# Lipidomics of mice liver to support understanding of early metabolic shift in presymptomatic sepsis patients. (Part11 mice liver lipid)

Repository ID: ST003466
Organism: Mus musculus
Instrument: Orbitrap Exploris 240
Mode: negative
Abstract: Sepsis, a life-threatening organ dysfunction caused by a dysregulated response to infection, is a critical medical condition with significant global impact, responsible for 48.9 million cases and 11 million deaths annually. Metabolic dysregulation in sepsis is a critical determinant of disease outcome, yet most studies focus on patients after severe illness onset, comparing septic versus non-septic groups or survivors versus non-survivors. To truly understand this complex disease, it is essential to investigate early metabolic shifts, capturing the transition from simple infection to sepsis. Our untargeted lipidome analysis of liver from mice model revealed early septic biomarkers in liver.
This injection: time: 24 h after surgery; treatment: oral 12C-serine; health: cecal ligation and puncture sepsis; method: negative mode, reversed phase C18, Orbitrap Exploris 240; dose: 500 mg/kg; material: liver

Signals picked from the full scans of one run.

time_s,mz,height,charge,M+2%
336,736.492,3.0e6,1,13
336,804.479,3.1e5,1,-
337,221.842,3.5e5,-,-
339,874.560,4.7e6,1,15
339,942.547,5.1e5,1,19
340,202.079,8.9e5,1,-
341,883.533,7.0e6,1,16
341,1013.491,2.8e5,1,28
341,760.492,3.5e6,1,13
341,782.497,2.1e6,1,12
341,951.521,5.9e5,1,16
341,494.244,3.3e5,1,-
342,833.518,4.1e6,1,15
342,824.544,1.9e6,1,14
342,901.505,3.7e5,1,17
342,828.479,3.5e5,1,13
343,774.528,1.3e6,1,13
347,848.544,3.8e5,1,-
351,808.513,2.9e5,-,-
353,859.534,2.6e6,1,16
353,836.544,4.1e5,1,18
356,202.079,6.4e5,1,-
356,800.544,1.6e7,1,13
356,868.531,1.6e6,1,14
356,930.502,8.6e5,1,19
356,998.489,5.4e5,1,21
356,936.518,4.9e5,1,-
356,852.506,3.4e5,1,-
357,790.516,5.7e5,1,39
360,341.049,5.1e5,-,-
362,786.507,4.2e6,1,14
362,854.495,4.2e5,1,22
362,980.517,2.9e5,1,-
363,850.560,5.7e6,1,14
363,824.544,1.8e6,1,15
363,918.547,5.4e5,1,28
367,736.492,2.6e6,1,11
368,859.534,6.1e5,1,15
370,745.502,5.1e5,1,13
370,760.492,5.6e5,1,-
376,252.997,3.1e5,-,-
377,210.950,1.8e6,-,-
377,256.955,1.8e6,-,-
377,493.242,1.2e6,-,-
377,299.002,8.2e5,1,4
377,346.018,5.9e5,-,-
377,843.549,2.9e5,1,18
377,878.522,4.3e5,1,-
377,884.517,3.1e5,-,-
378,826.560,2.1e7,1,14
378,894.547,2.1e6,1,15
378,871.534,1.3e6,1,14
378,816.531,7.1e5,1,44
378,1024.504,6.0e5,1,21
378,962.533,5.7e5,1,17
378,748.491,4.0e5,1,-
378,1092.493,2.8e5,1,-
379,956.517,1.1e6,1,19
380,812.545,2.9e5,-,-
382,712.492,4.8e6,1,11
383,780.479,4.7e5,1,14
387,219.845,5.1e5,-,-
390,762.507,3.8e6,1,14
390,736.492,1.1e6,1,13
390,830.494,4.3e5,1,17
392,740.546,6.0e5,1,12
393,800.544,2.5e6,1,13
393,868.531,3.4e5,1,-
396,206.973,8.1e6,-,-
396,591.329,2.2e6,1,6
396,221.025,1.3e6,-,-
396,788.546,9.2e5,1,-
396,597.304,4.4e5,1,8
397,547.322,1.7e6,1,7
397,590.332,5.3e5,-,-
397,288.936,3.8e5,1,16
397,440.889,3.0e5,1,-
397,421.226,2.9e5,1,-
398,600.225,3.5e5,1,69
398,546.189,2.8e6,1,94
398,556.218,1.4e6,1,67
398,550.183,8.4e5,1,-
398,249.978,5.6e5,-,-
398,569.195,5.4e5,1,64
398,239.949,4.0e5,-,-
398,225.897,3.7e5,-,-
398,215.868,3.6e5,-,-
398,235.926,3.4e5,-,-
402,815.558,6.0e5,1,15
402,877.524,3.7e5,1,-
402,207.976,3.6e5,-,-
403,747.565,6.1e6,1,12
403,910.559,3.7e5,-,-
404,712.492,1.5e6,1,13
404,867.549,3.9e5,-,-
404,491.359,3.7e5,-,-
404,964.541,3.5e5,-,-
405,980.517,1.9e6,1,-
405,202.079,1.5e6,1,-
405,909.553,8.0e5,-,-
